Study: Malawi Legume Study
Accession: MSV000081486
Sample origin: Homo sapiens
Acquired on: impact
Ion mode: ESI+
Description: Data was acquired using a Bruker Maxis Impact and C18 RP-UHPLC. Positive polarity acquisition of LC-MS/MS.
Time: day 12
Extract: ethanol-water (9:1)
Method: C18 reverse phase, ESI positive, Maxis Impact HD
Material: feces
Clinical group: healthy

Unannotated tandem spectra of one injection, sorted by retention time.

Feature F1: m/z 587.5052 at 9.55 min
> 80.950;95
> 90.977;81
> 184.980;83
> 195.972;90
> 226.954;212
> 233.017;88
> 368.956;93
> 457.893;105
> 494.898;107
> 496.908;115
> 555.355;117
> 583.436;88
> 584.067;171
> 584.393;171
> 584.487;98
> 584.906;93
> 585.064;103
> 585.394;93
> 585.490;105
> 585.725;88
> 585.959;122
> 587.501;999

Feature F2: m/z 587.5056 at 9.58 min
> 83.084;192
> 87.978;93
> 90.977;161
> 135.001;113
> 143.109;89
> 147.018;148
> 152.974;89
> 195.967;178
> 210.028;124
> 218.920;137
> 219.893;89
> 235.970;106
> 279.229;137
> 331.263;96
> 368.950;199
> 494.908;165
> 568.043;144
> 584.412;165
> 584.730;100
> 585.051;175
> 585.767;120
> 587.500;999

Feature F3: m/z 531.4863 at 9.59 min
> 90.978;16
> 158.965;19
> 184.889;16
> 215.141;11
> 226.952;138
> 230.980;14
> 254.052;11
> 255.225;14
> 263.934;11
> 263.970;12
> 317.882;11
> 331.957;18
> 337.099;13
> 343.121;12
> 362.922;18
> 381.227;11
> 434.222;12
> 436.944;19
> 490.852;12
> 528.379;13
> 529.375;12
> 531.487;999

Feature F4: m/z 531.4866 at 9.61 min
> 90.976;88
> 147.016;15
> 148.005;20
> 158.968;31
> 195.973;20
> 226.951;218
> 229.142;21
> 233.027;19
> 258.007;19
> 263.958;22
> 270.278;20
> 318.941;19
> 365.162;19
> 378.409;21
> 416.931;15
> 436.906;25
> 436.948;20
> 461.366;19
> 509.076;16
> 529.364;32
> 529.407;28
> 531.487;999

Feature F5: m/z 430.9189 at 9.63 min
> 78.989;71
> 80.950;59
> 87.974;74
> 90.976;496
> 158.966;177
> 165.090;64
> 184.886;125
> 195.004;74
> 217.949;71
> 223.132;71
> 226.952;999
> 252.875;61
> 301.219;71
> 364.158;81
> 387.216;59
> 428.234;93
> 428.309;196
> 428.377;91
> 429.199;86
> 429.243;79
> 429.286;432
> 429.318;228

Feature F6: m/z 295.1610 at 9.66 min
> 90.976;654
> 91.979;76
> 116.063;53
> 137.095;55
> 157.063;82
> 158.965;999
> 161.095;76
> 161.966;53
> 169.020;73
> 172.089;47
> 191.001;47
> 226.952;970
> 227.951;123
> 235.132;53
> 238.108;79
> 243.212;79
> 250.109;58
> 254.129;96
> 255.123;70
> 255.168;96
> 279.113;79

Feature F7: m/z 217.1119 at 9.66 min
> 80.948;894
> 82.943;406
> 90.977;999
> 108.056;158
> 136.061;173
> 136.088;195
> 158.069;173
> 159.108;135
> 160.100;180
> 174.106;248
> 189.073;128
> 201.080;150

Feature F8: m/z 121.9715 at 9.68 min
> 83.063;999

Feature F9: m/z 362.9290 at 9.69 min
> 90.977;963
> 148.013;78
> 148.088;65
> 158.963;630
> 170.030;114
> 171.097;114
> 175.032;82
> 194.083;121
> 202.828;85
> 210.084;72
> 212.258;85
> 215.035;85
> 226.953;999
> 226.985;72
> 229.087;65
> 241.118;78
> 294.935;78
> 295.901;65
> 299.008;95
> 305.185;72
> 361.121;104
> 361.158;281

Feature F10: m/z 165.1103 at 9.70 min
> 82.047;28
> 83.063;21
> 84.041;26
> 107.062;63
> 120.084;24
> 123.093;37
> 124.087;999
> 124.110;32
> 125.068;81
> 145.074;30
> 148.062;23
> 148.088;115
> 149.083;59
> 150.072;30
> 165.113;453

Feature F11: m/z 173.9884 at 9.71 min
> 132.091;843
> 158.071;999
> 173.990;968

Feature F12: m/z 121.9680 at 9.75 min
> 83.062;69
> 121.966;999

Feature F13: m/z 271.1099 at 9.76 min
> 134.999;109
> 154.068;135
> 160.091;120
> 186.094;99
> 188.117;125
> 209.042;130
> 229.132;192
> 230.140;999
> 231.126;255
> 232.091;94
> 254.142;83

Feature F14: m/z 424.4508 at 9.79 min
> 123.042;82
> 126.030;183
> 127.071;79
> 181.082;136
> 190.901;92
> 195.120;215
> 200.203;111
> 233.031;104
> 237.105;142
> 254.145;130
> 267.156;101
> 302.836;101
> 329.080;89
> 364.170;82
> 367.172;107
> 369.134;111
> 383.000;82
> 403.067;92
> 422.192;120
> 422.225;164
> 422.418;101
> 424.457;999

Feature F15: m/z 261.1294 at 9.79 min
> 90.977;127
> 107.965;38
> 125.030;57
> 126.031;87
> 134.995;38
> 158.960;42
> 160.083;61
> 161.094;63
> 178.096;36
> 201.085;44
> 217.158;38
> 220.165;59
> 222.156;46
> 259.143;42
> 259.180;42
> 261.131;999

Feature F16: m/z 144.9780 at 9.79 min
> 121.966;999
> 122.966;26
> 123.964;28
> 131.961;105
> 144.981;209

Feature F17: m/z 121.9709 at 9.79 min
> 96.045;799
> 104.048;799
> 108.945;999

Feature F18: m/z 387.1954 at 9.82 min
> 87.981;44
> 91.052;44
> 125.097;42
> 147.016;46
> 152.004;103
> 169.025;68
> 179.012;63
> 181.950;42
> 216.921;75
> 220.922;44
> 231.953;44
> 258.009;40
> 269.139;40
> 279.982;53
> 320.859;42
> 339.215;64
> 341.193;103
> 342.011;44
> 385.178;75
> 385.254;320
> 385.284;226
> 387.199;999

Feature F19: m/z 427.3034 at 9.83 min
> 90.978;330
> 125.059;55
> 125.942;71
> 146.153;59
> 155.966;97
> 158.965;94
> 159.989;61
> 179.104;115
> 221.093;50
> 222.965;84
> 223.097;52
> 226.952;149
> 261.030;55
> 274.148;50
> 279.095;50
> 380.942;57
> 383.127;55
> 386.183;50
> 425.179;63
> 425.218;101
> 425.331;84
> 427.304;999

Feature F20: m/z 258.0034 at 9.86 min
> 87.977;277
> 88.974;52
> 90.977;999
> 103.991;39
> 104.010;154
> 147.012;173
> 158.099;61
> 170.075;50
> 171.999;43
> 172.999;52
> 189.985;57
> 190.020;84
> 191.022;91
> 199.101;73
> 217.155;43
> 231.161;36
> 239.156;43
> 256.147;50
> 256.263;98

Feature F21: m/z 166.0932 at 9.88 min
> 84.046;41
> 95.086;24
> 114.067;33
> 124.087;999
> 125.084;114
> 150.068;24

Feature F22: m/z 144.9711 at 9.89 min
> 121.967;999
> 123.964;43
> 131.960;105

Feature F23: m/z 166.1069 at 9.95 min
> 82.010;25
> 106.063;26
> 107.059;22
> 121.080;29
> 122.071;24
> 124.048;23
> 124.087;999
> 124.889;22
> 125.082;129
> 126.103;27
> 132.067;29
> 138.103;25
> 148.080;25

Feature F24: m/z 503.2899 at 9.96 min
> 87.044;74
> 87.977;110
> 90.974;72
> 101.077;72
> 130.092;77
> 147.013;116
> 168.040;74
> 177.094;72
> 219.027;69
> 230.986;182
> 233.030;74
> 241.104;69
> 242.927;72
> 320.857;82
> 366.003;77
> 437.137;69
> 457.277;175
> 495.987;69
> 501.281;203
> 501.322;193
> 501.372;205
> 503.283;999

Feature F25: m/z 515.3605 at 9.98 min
> 107.962;44
> 124.087;62
> 170.028;72
> 172.973;52
> 184.889;54
> 186.124;55
> 195.968;68
> 229.113;44
> 235.965;68
> 245.044;57
> 271.115;52
> 278.139;49
> 301.048;44
> 345.222;60
> 386.964;46
> 399.937;91
> 455.097;49
> 469.322;55
> 513.227;99
> 513.332;49
> 513.385;62
> 515.356;999

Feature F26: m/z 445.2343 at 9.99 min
> 90.974;104
> 104.010;45
> 125.024;42
> 144.958;42
> 158.963;56
> 162.996;45
> 171.063;53
> 195.976;78
> 208.900;45
> 209.079;44
> 226.948;47
> 247.282;57
> 263.954;65
> 273.164;36
> 310.923;39
> 331.939;60
> 341.189;56
> 379.126;39
> 387.203;36
> 399.244;77
> 443.330;578
> 445.238;999

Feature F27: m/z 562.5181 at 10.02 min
> 147.017;44
> 196.024;54
> 226.958;179
> 233.021;69
> 268.979;49
> 310.308;44
> 414.986;66
> 441.706;64
> 469.312;57
> 496.226;46
> 515.325;128
> 516.211;66
> 559.308;92
> 559.378;571
> 559.429;133
> 559.480;235
> 559.517;592
> 559.875;90
> 560.386;164
> 560.458;102
> 560.519;346
> 562.512;999

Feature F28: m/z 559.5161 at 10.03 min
> 90.976;94
> 123.039;55
> 128.106;49
> 170.029;55
> 184.888;55
> 213.013;64
> 216.942;62
> 223.801;62
> 226.957;101
> 235.963;66
> 282.972;53
> 294.945;53
> 326.878;60
> 343.054;51
> 350.054;53
> 358.975;51
> 390.959;84
> 515.330;142
> 555.511;66
> 556.362;90
> 557.496;70
> 559.515;999

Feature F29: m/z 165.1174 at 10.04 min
> 83.061;46
> 84.043;32
> 97.085;57
> 107.059;74
> 110.067;41
> 120.057;55
> 123.084;38
> 124.088;999
> 125.073;72
> 136.092;34
> 147.053;28
> 148.087;184
> 149.106;32
> 163.107;35

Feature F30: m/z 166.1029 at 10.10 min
> 121.086;22
> 124.086;999
> 125.071;77
> 125.085;63
> 141.984;25
> 147.094;34
> 148.085;49
> 163.085;24

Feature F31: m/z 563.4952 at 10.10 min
> 83.087;65
> 90.968;65
> 97.095;91
> 158.962;182
> 170.033;75
> 179.145;65
> 190.017;100
> 192.904;107
> 195.985;72
> 200.958;82
> 226.951;173
> 253.136;75
> 277.083;65
> 283.274;72
> 341.058;72
> 363.249;70
> 515.322;215
> 560.398;147
> 560.524;259
> 561.237;100
> 561.327;999
> 561.393;273

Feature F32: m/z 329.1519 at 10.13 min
> 87.973;423
> 90.975;660
> 104.010;406
> 105.004;474
> 137.059;711
> 158.964;948
> 162.899;440
> 165.115;999
> 166.097;440
> 172.993;559
> 195.972;694
> 197.115;440
> 199.065;575
> 203.040;626
> 207.125;406
> 210.064;406
> 219.064;406
> 259.919;542
> 265.130;423
> 270.977;457
> 272.149;440
> 327.383;508

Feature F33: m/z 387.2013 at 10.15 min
> 87.034;56
> 104.014;54
> 137.098;52
> 168.038;52
> 168.070;52
> 169.033;54
> 172.955;68
> 190.982;61
> 191.018;108
> 193.079;68
> 235.245;59
> 237.985;75
> 255.126;59
> 274.087;90
> 294.000;61
> 331.023;61
> 336.971;59
> 341.022;56
> 341.194;181
> 385.235;188
> 385.259;264
> 387.196;999

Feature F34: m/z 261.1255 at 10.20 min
> 90.976;999
> 126.027;298
> 147.958;76
> 148.015;82
> 148.075;76
> 158.965;121
> 177.100;51
> 178.124;79
> 192.025;60
> 203.064;95
> 214.995;73
> 217.104;54
> 218.160;95

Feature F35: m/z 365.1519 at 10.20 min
> 82.947;149
> 90.978;681
> 91.979;219
> 108.985;144
> 123.045;119
> 147.001;149
> 158.964;671
> 159.966;303
> 179.099;104
> 181.076;164
> 209.051;119
> 211.131;149
> 226.952;999
> 228.928;114
> 237.105;119
> 240.132;159
> 293.138;129
> 295.894;134
> 308.153;134
> 318.215;124
> 321.018;109
> 363.163;204

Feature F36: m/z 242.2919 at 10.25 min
> 85.102;196
> 90.975;147
> 107.970;500
> 147.095;213
> 160.117;245
> 162.876;196
> 173.018;213
> 182.084;139
> 195.967;999
> 196.011;196
> 213.964;172

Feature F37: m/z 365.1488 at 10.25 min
> 90.975;667
> 91.975;66
> 137.086;142
> 152.968;61
> 158.960;430
> 163.004;75
> 168.974;72
> 170.031;81
> 184.895;107
> 192.002;61
> 193.997;58
> 205.056;92
> 218.921;58
> 223.058;61
> 226.951;999
> 233.028;75
> 241.029;78
> 244.271;110
> 299.162;92
> 301.149;81
> 323.211;58
> 363.178;136

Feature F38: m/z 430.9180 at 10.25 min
> 90.975;327
> 91.016;60
> 158.965;327
> 171.105;47
> 178.195;63
> 226.951;999
> 227.919;49
> 227.941;49
> 227.965;51
> 229.741;42
> 279.156;43
> 281.128;45
> 287.076;42
> 297.093;72
> 375.220;60
> 386.044;45
> 415.256;43
> 428.195;61
> 428.306;182
> 428.710;42
> 429.221;42
> 429.284;175

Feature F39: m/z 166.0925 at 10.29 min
> 81.039;37
> 82.045;21
> 83.059;24
> 107.060;21
> 124.087;999
> 125.073;90
> 148.091;68

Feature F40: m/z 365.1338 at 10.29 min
> 90.975;341
> 91.981;53
> 104.991;39
> 132.986;34
> 149.097;58
> 158.966;511
> 161.021;39
> 162.999;97
> 173.025;39
> 174.997;41
> 175.034;53
> 199.031;48
> 226.952;216
> 227.945;39
> 229.032;34
> 239.883;53
> 243.083;37
> 264.176;41
> 299.150;48
> 363.182;49
> 363.261;36
> 365.138;999

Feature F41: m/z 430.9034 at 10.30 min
> 90.976;474
> 104.008;50
> 155.072;69
> 158.963;330
> 162.012;55
> 172.045;52
> 198.826;59
> 226.926;63
> 226.952;999
> 231.963;82
> 233.022;57
> 289.147;61
> 293.208;59
> 296.889;71
> 300.967;80
> 365.138;97
> 370.053;59
> 428.207;78
> 428.260;57
> 428.307;246
> 429.143;63
> 429.290;441

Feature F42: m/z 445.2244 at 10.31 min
> 90.977;217
> 101.073;228
> 140.040;155
> 147.011;155
> 158.964;167
> 181.084;178
> 189.978;183
> 195.965;378
> 226.953;383
> 237.986;183
> 255.002;178
> 274.159;155
> 312.696;172
> 328.997;150
> 331.946;400
> 370.178;211
> 378.332;155
> 399.241;239
> 400.221;272
> 443.227;511
> 443.290;228
> 443.335;999

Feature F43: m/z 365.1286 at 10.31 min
> 90.976;999
> 158.944;108
> 158.965;375
> 169.031;74
> 170.030;101
> 179.106;81
> 195.967;71
> 221.119;71
> 226.952;779
> 231.058;152
> 233.113;81
> 235.129;71
> 244.172;84
> 251.090;78
> 251.126;91
> 253.102;74
> 304.248;94
> 323.208;78
> 326.377;108
> 363.146;128
> 363.174;179
> 363.213;199

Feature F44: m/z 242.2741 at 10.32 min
> 85.102;523
> 87.978;618
> 107.967;999
> 143.166;642
> 172.980;618
> 174.951;476
> 175.033;666
> 176.015;523
> 182.093;428
> 193.008;547
> 213.984;452
> 219.025;404
> 226.094;380
> 226.151;428

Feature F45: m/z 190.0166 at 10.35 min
> 87.976;385
> 104.010;999
> 105.001;55
> 116.066;90
> 122.018;59
> 123.967;55
> 124.960;62
> 130.024;97
> 143.982;55
> 145.038;62
> 147.083;160
> 148.008;90
> 148.090;55
> 174.101;83
> 190.020;73

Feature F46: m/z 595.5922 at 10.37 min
> 195.973;274
> 226.953;167
> 235.963;306
> 243.974;101
> 256.062;106
> 260.953;114
> 263.962;109
> 311.296;144
> 331.947;258
> 346.974;122
> 368.954;428
> 369.951;144
> 371.241;93
> 386.966;420
> 439.208;90
> 449.276;90
> 454.943;122
> 467.908;112
> 504.924;999
> 505.921;90
> 593.330;122
> 593.398;90

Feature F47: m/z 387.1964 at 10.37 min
> 148.936;32
> 156.989;35
> 169.034;117
> 172.992;41
> 190.019;45
> 191.012;32
> 193.081;41
> 217.922;36
> 228.093;41
> 241.978;61
> 255.120;32
> 262.004;34
> 283.147;34
> 311.371;39
> 341.012;32
> 341.200;101
> 342.013;55
> 385.201;35
> 385.254;365
> 385.305;65
> 385.430;52
> 387.202;999

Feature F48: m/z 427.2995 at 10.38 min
> 80.950;46
> 122.014;51
> 123.039;58
> 157.087;49
> 158.963;48
> 184.889;49
> 226.955;137
> 233.028;58
> 237.106;85
> 241.017;72
> 255.131;62
> 277.116;49
> 291.934;62
> 347.270;55
> 351.170;49
> 358.895;58
> 384.136;53
> 406.922;56
> 409.209;58
> 424.973;48
> 425.334;70
> 427.302;999

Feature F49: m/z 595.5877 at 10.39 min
> 90.974;161
> 147.010;114
> 195.972;417
> 226.953;212
> 235.966;518
> 263.921;135
> 263.955;232
> 300.949;135
> 321.028;118
> 331.948;461
> 362.925;124
> 368.954;219
> 386.964;232
> 397.108;121
> 436.940;205
> 460.885;118
> 476.924;135
> 484.957;114
> 504.931;999
> 505.921;124
> 593.530;165
> 595.596;131

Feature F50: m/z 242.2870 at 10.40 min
> 85.106;51
> 86.994;55
> 87.977;49
> 90.978;112
> 107.966;49
> 136.054;40
> 152.969;68
> 156.993;34
> 163.099;49
> 173.992;70
> 174.062;47
> 175.001;55
> 177.134;40
> 184.976;61
> 196.986;66
> 200.081;68
> 203.107;38
> 213.979;53
> 214.025;74
> 242.284;999

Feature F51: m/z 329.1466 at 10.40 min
> 90.977;999
> 104.014;206
> 105.002;633
> 124.081;220
> 137.062;200
> 139.075;173
> 148.012;353
> 158.967;193
> 165.113;193
> 166.119;220
> 190.009;167
> 192.062;140
> 193.079;180
> 195.959;247
> 225.110;280
> 254.116;140
> 271.099;167
> 283.152;420
> 285.160;140
> 302.161;180
> 327.141;413
> 327.229;160

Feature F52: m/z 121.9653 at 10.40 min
> 87.868;197
> 105.067;105
> 107.073;92
> 121.966;999

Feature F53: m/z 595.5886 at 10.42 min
> 112.114;151
> 170.039;172
> 195.973;735
> 217.953;130
> 226.950;577
> 234.017;161
> 235.969;155
> 263.956;165
> 281.305;151
> 282.294;175
> 294.947;130
> 331.939;151
> 368.952;488
> 386.958;233
> 386.996;144
> 399.931;148
> 408.949;182
> 436.903;134
> 436.939;330
> 504.927;999
> 505.932;268
> 593.294;134

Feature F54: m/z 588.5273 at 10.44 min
> 90.979;577
> 104.007;394
> 169.977;464
> 170.028;380
> 229.085;450
> 233.025;464
> 244.031;408
> 250.101;366
> 260.945;548
> 263.956;366
> 284.281;380
> 313.193;577
> 346.970;394
> 369.955;450
> 397.667;464
> 462.906;534
> 494.895;999
> 521.347;366
> 553.333;704
> 585.532;506
> 586.374;422
> 586.427;704

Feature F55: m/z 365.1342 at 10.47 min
> 82.942;96
> 90.978;526
> 147.004;132
> 158.965;999
> 163.003;132
> 166.063;71
> 179.106;71
> 181.083;100
> 195.974;92
> 212.035;92
> 214.990;75
> 226.948;718
> 235.132;89
> 254.145;82
> 275.158;71
> 295.111;68
> 297.116;107
> 297.141;89
> 298.988;85
> 308.262;85
> 322.970;82
> 363.200;92

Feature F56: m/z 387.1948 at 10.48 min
> 90.980;57
> 137.068;60
> 162.999;37
> 168.024;35
> 168.082;47
> 184.892;110
> 191.015;75
> 233.029;100
> 236.013;49
> 237.049;35
> 238.109;35
> 251.010;38
> 251.128;44
> 271.074;38
> 317.173;44
> 340.957;38
> 341.198;49
> 342.206;51
> 385.165;62
> 385.181;66
> 385.256;310
> 387.200;999

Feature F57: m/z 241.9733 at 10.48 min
> 90.979;806
> 107.951;322
> 107.966;999
> 155.069;419
> 172.117;451
> 173.986;306
> 183.101;258
> 195.985;306
> 216.124;290
> 240.163;467

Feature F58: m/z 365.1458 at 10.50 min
> 90.976;938
> 92.983;62
> 95.085;69
> 123.040;51
> 158.911;60
> 158.965;631
> 159.967;65
> 160.971;62
> 163.070;62
> 198.998;56
> 216.931;58
> 226.953;999
> 228.072;69
> 230.985;105
> 233.022;109
> 247.094;94
> 297.075;107
> 305.140;65
> 306.143;71
> 318.065;67
> 329.122;62
> 363.194;129

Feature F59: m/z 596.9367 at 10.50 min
> 152.967;151
> 179.032;84
> 190.021;87
> 195.971;250
> 226.952;210
> 228.032;90
> 235.962;425
> 236.025;96
> 263.954;344
> 311.298;93
> 323.163;122
> 324.020;87
> 325.154;99
> 331.936;146
> 368.953;999
> 386.959;280
> 397.185;96
> 436.950;268
> 504.930;620
> 505.928;122
> 507.425;117
> 595.390;184

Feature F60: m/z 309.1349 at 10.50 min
> 82.945;49
> 156.026;73
> 158.965;51
> 162.994;63
> 165.128;51
> 170.029;65
> 172.981;61
> 174.016;46
> 179.027;63
> 180.113;51
> 195.968;112
> 213.979;75
> 226.102;53
> 226.956;112
> 235.130;70
> 241.045;75
> 263.960;136
> 264.172;63
> 267.120;61
> 307.122;87
> 307.154;148
> 309.132;999
